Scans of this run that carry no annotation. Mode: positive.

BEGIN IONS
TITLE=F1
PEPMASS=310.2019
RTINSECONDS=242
100.072 14
183.101 10
207.139 33
251.105 14
251.122 10
275.201 18
308.194 17
310.204 100
END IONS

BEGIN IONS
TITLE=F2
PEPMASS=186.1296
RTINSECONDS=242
90.039 11
93.034 2
107.046 8
127.092 18
145.105 8
146.107 11
153.048 5
163.116 100
164.121 8
164.977 2
181.123 52
186.129 90
END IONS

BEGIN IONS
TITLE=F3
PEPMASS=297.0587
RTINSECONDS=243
140.060 2
141.091 4
158.974 10
160.973 2
176.043 3
179.178 4
199.022 2
200.988 6
201.987 2
202.991 3
211.004 2
213.007 2
221.151 3
237.093 2
239.243 1
242.067 1
252.166 3
255.012 4
256.998 2
267.040 2
279.178 2
279.196 2
281.168 4
297.058 100
END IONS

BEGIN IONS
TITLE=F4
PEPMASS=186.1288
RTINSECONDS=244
75.024 6
79.016 3
84.957 3
85.062 4
93.037 3
97.043 3
107.050 2
121.068 2
127.090 8
127.145 1
140.120 3
143.092 3
143.988 2
145.106 15
149.126 3
163.115 100
164.117 4
168.974 2
181.125 31
186.131 80
END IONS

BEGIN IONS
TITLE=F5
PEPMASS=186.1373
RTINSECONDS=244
89.049 3
91.952 3
99.063 4
100.068 3
127.094 4
128.101 3
145.102 21
163.115 100
164.120 14
175.932 2
181.125 29
182.124 11
END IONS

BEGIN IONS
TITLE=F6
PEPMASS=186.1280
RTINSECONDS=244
85.066 2
90.040 2
95.013 4
97.050 3
99.060 4
107.054 4
127.094 5
129.054 4
139.085 4
141.027 3
145.104 10
145.893 3
146.111 5
163.115 100
164.019 2
164.115 17
164.182 1
165.112 3
179.987 3
181.125 56
181.812 2
182.125 7
186.130 88
END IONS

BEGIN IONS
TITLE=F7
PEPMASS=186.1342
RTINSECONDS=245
89.044 5
93.036 3
122.103 4
127.091 15
128.094 6
140.998 1
145.102 10
163.002 4
163.113 100
163.183 2
164.112 10
167.101 3
177.015 4
181.125 48
181.861 1
181.955 3
181.976 4
END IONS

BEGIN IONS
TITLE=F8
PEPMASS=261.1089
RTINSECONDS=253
136.933 66
196.984 88
202.086 74
207.140 100
215.212 47
219.068 55
END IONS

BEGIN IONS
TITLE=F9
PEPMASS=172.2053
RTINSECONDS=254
91.053 7
150.007 16
155.103 17
172.204 100
END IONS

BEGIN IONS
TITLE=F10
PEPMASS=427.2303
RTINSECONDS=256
123.049 6
155.075 14
173.137 12
246.139 9
247.131 17
263.129 11
275.133 6
303.275 4
339.012 8
359.073 11
382.191 8
386.051 7
387.161 10
391.208 14
393.264 11
400.274 10
425.211 9
425.239 9
427.225 100
END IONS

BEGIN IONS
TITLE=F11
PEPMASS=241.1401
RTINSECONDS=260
100.119 25
154.942 16
225.834 5
237.072 26
241.139 100
END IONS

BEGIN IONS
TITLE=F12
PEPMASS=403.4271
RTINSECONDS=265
118.084 5
149.137 5
202.216 100
202.770 1
203.224 13
233.967 8
244.171 5
266.218 3
272.146 5
308.972 3
356.037 1
END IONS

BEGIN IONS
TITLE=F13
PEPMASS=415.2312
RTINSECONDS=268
122.108 7
125.100 5
189.114 25
190.117 17
199.128 10
211.093 9
227.131 21
228.978 10
257.082 18
263.069 15
263.093 21
337.172 17
359.095 16
360.073 17
375.128 13
396.098 12
397.233 14
413.218 18
415.228 100
END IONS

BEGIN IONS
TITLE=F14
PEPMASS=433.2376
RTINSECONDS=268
142.133 9
154.057 5
168.049 9
171.102 12
190.114 18
219.136 10
227.129 100
228.015 7
228.134 7
231.102 7
245.139 62
246.153 7
257.118 8
269.142 7
272.107 7
288.114 7
294.216 7
310.942 7
319.206 8
345.195 5
368.875 4
397.224 18
398.222 9
398.263 6
415.235 75
416.231 10
417.248 20
431.238 5
END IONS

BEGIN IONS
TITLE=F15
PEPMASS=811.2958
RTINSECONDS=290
395.076 1
409.163 100
410.166 30
411.166 6
412.190 1
425.127 12
426.139 4
427.150 1
427.173 1
517.207 1
END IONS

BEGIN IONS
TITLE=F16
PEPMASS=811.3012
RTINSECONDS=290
192.991 1
337.953 1
381.045 1
395.068 2
409.162 100
410.167 24
411.178 2
425.130 12
426.132 3
426.152 4
END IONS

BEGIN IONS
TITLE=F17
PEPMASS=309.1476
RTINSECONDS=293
121.064 6
137.063 17
147.042 7
151.111 6
154.098 8
162.066 12
173.096 9
175.075 5
179.071 7
186.098 5
193.096 6
198.064 5
201.086 5
203.072 10
213.088 7
216.108 6
224.071 5
229.081 7
235.073 17
242.188 6
252.060 4
252.892 2
259.114 5
260.105 4
290.230 8
291.197 12
307.183 4
309.152 100
END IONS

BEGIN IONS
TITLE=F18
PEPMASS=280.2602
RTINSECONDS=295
123.116 13
165.159 10
183.185 7
218.045 15
235.233 10
237.215 12
245.024 10
247.018 5
250.249 5
251.253 9
256.970 6
278.246 7
280.261 100
END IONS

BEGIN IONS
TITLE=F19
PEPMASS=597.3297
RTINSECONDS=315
175.039 13
181.053 16
189.132 11
201.102 13
228.180 13
277.034 5
289.160 6
289.210 11
369.235 10
383.253 15
399.136 11
402.452 4
425.217 11
425.682 5
437.195 33
463.253 17
465.210 13
473.217 21
479.319 9
497.046 11
503.039 8
526.990 8
537.346 6
563.382 5
581.334 11
595.349 13
597.324 100
END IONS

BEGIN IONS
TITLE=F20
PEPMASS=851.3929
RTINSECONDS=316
203.151 2
207.056 3
221.139 4
228.904 2
248.914 2
255.920 2
257.937 3
263.951 3
291.193 2
299.923 4
299.941 3
320.909 3
367.238 3
416.204 4
437.191 100
438.193 10
439.183 3
440.209 3
457.156 3
492.780 3
543.970 3
643.293 3
656.973 3
675.981 7
771.063 3
808.004 36
809.003 8
849.412 3
END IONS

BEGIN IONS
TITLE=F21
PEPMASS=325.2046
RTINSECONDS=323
99.116 5
106.076 12
125.014 10
125.104 17
136.113 4
139.007 84
157.017 100
159.078 9
175.022 10
175.122 14
188.029 11
197.072 13
208.120 8
216.127 6
219.178 17
223.099 14
259.162 17
273.195 7
285.276 23
289.169 11
309.036 11
323.162 7
END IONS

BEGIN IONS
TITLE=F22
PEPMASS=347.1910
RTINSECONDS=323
125.058 21
126.946 11
165.105 8
172.942 9
310.308 9
331.184 13
341.135 21
347.191 100
END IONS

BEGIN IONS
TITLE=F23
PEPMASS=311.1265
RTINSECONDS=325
142.936 4
183.179 18
207.026 12
211.132 10
238.162 10
266.923 3
275.073 7
280.133 9
293.205 13
294.249 15
295.227 7
309.154 11
309.195 7
309.295 14
311.124 100
END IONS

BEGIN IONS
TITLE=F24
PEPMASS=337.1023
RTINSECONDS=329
175.100 63
177.130 100
181.197 75
211.015 78
249.172 55
269.049 52
313.219 54
335.230 61
END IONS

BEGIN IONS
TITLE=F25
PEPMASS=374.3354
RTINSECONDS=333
93.067 2
237.124 1
249.151 2
255.232 100
256.234 25
257.249 3
313.116 2
313.209 1
338.187 2
341.209 2
354.313 1
372.254 2
372.314 2
END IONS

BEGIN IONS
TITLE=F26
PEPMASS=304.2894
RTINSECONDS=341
91.054 41
195.105 4
212.237 100
213.242 12
255.286 5
275.245 5
277.101 5
284.283 5
284.301 5
287.169 5
END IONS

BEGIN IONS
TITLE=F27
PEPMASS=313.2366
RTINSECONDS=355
91.053 100
117.070 88
268.260 38
279.224 58
297.064 26
END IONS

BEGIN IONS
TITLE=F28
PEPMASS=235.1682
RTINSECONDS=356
86.099 100
END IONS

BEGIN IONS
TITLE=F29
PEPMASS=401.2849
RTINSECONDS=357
124.087 6
202.009 5
239.044 8
296.294 26
297.301 14
297.883 2
302.163 3
335.305 6
340.183 6
340.259 5
341.055 5
363.189 5
381.278 8
399.174 25
399.232 5
399.280 11
401.287 100
END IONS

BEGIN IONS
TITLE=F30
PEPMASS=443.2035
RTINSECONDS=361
104.044 10
250.149 11
281.125 13
337.159 8
381.163 11
395.205 13
396.196 7
443.204 100
END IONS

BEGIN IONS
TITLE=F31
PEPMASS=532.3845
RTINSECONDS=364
165.097 35
183.100 23
187.125 16
191.042 20
215.033 15
233.191 21
235.194 8
277.222 22
278.221 21
313.150 8
325.199 19
337.204 11
384.263 9
385.182 17
388.101 10
388.662 8
391.271 39
400.247 15
427.194 7
515.342 15
517.357 15
532.392 100
END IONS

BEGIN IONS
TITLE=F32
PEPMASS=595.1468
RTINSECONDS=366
149.023 7
193.045 6
199.058 8
205.195 6
215.071 4
229.214 4
250.091 4
260.103 6
268.926 4
269.080 7
275.195 4
283.172 5
307.234 3
321.240 5
326.142 4
341.064 9
354.094 4
385.091 13
386.088 8
387.121 8
448.243 5
478.716 5
576.896 5
577.130 100
578.142 20
579.150 8
579.299 5
595.142 3
END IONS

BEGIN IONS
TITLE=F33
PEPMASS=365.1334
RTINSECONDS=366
80.057 25
133.081 100
248.243 79
277.001 91
287.244 44
305.170 49
END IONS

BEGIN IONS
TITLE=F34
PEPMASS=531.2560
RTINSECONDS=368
111.037 7
205.112 4
223.956 2
307.201 5
307.269 5
310.158 5
312.148 5
321.925 3
323.229 6
324.177 7
406.161 4
411.316 4
427.321 3
435.978 4
441.192 3
447.169 6
451.365 3
472.093 3
483.345 5
493.364 11
512.766 8
517.346 4
531.253 100
END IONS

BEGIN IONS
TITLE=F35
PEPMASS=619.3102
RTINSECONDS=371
227.927 2
228.906 2
232.920 2
239.075 2
246.927 2
247.930 3
249.928 2
252.935 2
267.942 2
269.934 2
274.924 2
287.949 2
289.939 3
290.930 3
311.949 2
331.954 5
352.947 3
373.962 2
393.975 4
413.979 2
415.992 2
475.996 3
478.006 2
499.370 5
500.362 2
540.010 8
558.008 4
619.311 100
END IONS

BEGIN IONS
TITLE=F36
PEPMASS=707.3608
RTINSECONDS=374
81.073 4
129.093 3
155.147 3
157.087 3
177.105 3
189.108 2
194.149 3
225.065 3
227.135 4
239.081 3
308.126 3
311.114 2
312.310 3
383.175 2
409.297 3
414.221 2
448.301 2
516.326 2
535.339 2
564.331 3
586.336 2
587.407 8
588.409 4
589.421 4
607.426 4
628.426 3
665.374 3
707.362 100
END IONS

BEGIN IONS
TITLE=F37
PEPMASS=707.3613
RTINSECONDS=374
97.104 3
175.116 5
201.161 4
223.935 3
243.954 4
287.148 3
288.148 4
293.210 3
397.258 3
422.199 3
435.342 3
449.114 3
498.343 3
587.408 19
588.429 5
589.439 5
605.348 3
605.434 4
606.446 6
608.455 4
627.489 4
643.996 5
655.465 3
671.407 3
685.972 4
689.418 3
705.458 4
707.362 100
END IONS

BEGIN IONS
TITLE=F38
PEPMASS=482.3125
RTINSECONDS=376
117.096 12
184.072 15
199.202 12
244.083 17
255.078 12
264.087 12
283.188 10
283.263 100
284.266 22
293.208 10
295.133 7
298.077 3
311.308 7
313.200 8
328.112 14
362.204 13
372.265 9
402.356 5
403.390 6
437.165 5
465.291 3
479.131 3
482.318 44
END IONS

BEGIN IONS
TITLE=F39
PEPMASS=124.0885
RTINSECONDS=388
124.039 20
124.087 100
END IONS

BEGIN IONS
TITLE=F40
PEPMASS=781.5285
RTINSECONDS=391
133.087 5
163.118 5
167.099 5
177.113 4
177.133 4
228.128 5
239.147 4
240.149 4
275.171 5
329.121 5
367.207 5
383.252 6
399.269 4
423.241 4
453.383 5
491.281 4
640.315 5
682.488 4
688.358 5
693.989 6
716.437 5
738.445 4
747.505 4
777.546 4
778.580 6
779.426 11
779.516 5
781.529 100
END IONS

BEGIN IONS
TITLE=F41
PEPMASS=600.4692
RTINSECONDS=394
89.060 8
111.114 3
113.130 5
118.091 8
127.116 5
131.069 4
133.083 7
177.114 10
195.107 4
221.140 4
239.161 3
257.248 3
257.266 5
297.139 4
299.123 4
301.273 4
303.279 2
305.243 3
412.775 2
517.319 3
529.197 2
535.325 2
541.351 2
583.436 23
584.435 5
585.442 5
597.339 3
600.460 100
END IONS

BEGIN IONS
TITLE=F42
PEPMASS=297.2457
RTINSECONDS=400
85.060 11
143.161 5
161.134 11
251.237 14
265.258 11
295.270 20
297.241 100
END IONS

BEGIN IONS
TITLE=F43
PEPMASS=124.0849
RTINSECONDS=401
123.043 1
124.039 11
124.087 100
END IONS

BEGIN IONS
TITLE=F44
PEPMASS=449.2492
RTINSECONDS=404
94.071 7
157.107 8
229.057 8
235.131 3
288.048 7
294.243 9
307.200 9
311.281 9
334.199 6
359.265 8
369.296 100
369.814 3
370.316 9
372.095 4
385.306 8
447.288 6
449.251 25
END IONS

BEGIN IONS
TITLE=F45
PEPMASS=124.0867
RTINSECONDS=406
123.086 6
124.038 15
124.087 100
124.505 2
END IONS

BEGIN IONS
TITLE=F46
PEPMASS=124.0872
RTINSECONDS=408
97.075 7
124.087 100
END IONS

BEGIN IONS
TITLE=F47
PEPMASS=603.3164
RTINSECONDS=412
107.083 4
156.089 3
193.162 4
195.060 2
198.109 3
221.133 4
227.235 2
229.156 3
233.071 3
237.127 4
265.102 6
283.283 3
285.282 4
309.124 3
316.224 4
323.253 3
410.180 4
456.346 3
475.334 3
483.363 12
489.218 3
499.356 3
521.360 2
523.397 3
549.411 3
562.249 3
569.407 3
603.315 100
END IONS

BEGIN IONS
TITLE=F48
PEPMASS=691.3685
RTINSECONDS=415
135.081 2
149.097 1
176.075 1
215.105 2
223.142 3
227.128 3
233.156 2
237.164 2
253.141 2
257.147 2
261.161 2
319.213 2
328.282 1
339.233 2
347.274 1
355.181 3
374.212 2
383.296 2
467.318 2
520.360 2
528.281 1
571.419 14
573.422 2
587.409 2
612.461 2
612.490 2
689.420 1
691.366 100
END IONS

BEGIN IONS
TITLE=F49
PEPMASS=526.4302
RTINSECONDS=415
89.058 41
133.086 68
140.075 35
147.101 24
154.097 27
177.111 26
208.124 10
271.264 20
289.218 11
293.210 19
327.201 28
329.305 21
331.296 16
355.327 17
373.431 8
425.292 11
509.411 100
510.415 15
511.389 10
524.355 17
END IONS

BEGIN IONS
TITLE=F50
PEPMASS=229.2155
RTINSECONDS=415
87.043 18
145.122 15
229.213 100
END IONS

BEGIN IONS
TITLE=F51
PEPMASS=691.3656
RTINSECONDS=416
87.097 1
113.136 1
121.101 1
133.081 1
217.113 1
239.085 3
275.184 1
283.113 2
293.097 1
302.151 1
306.143 1
337.204 1
348.282 1
373.232 1
379.260 1
455.308 1
515.344 1
552.336 1
571.420 10
572.427 5
573.426 1
587.409 1
590.419 1
611.485 5
613.479 1
652.436 1
689.435 1
691.366 100
END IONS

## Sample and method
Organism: Homo sapiens
Mass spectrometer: maXis
Preparation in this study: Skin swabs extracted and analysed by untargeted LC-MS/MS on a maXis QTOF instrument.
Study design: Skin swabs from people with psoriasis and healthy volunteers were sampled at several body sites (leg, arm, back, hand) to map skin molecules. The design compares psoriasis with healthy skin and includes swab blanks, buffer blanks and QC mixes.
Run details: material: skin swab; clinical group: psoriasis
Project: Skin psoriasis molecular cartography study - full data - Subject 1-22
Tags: Skin, Psoriasis
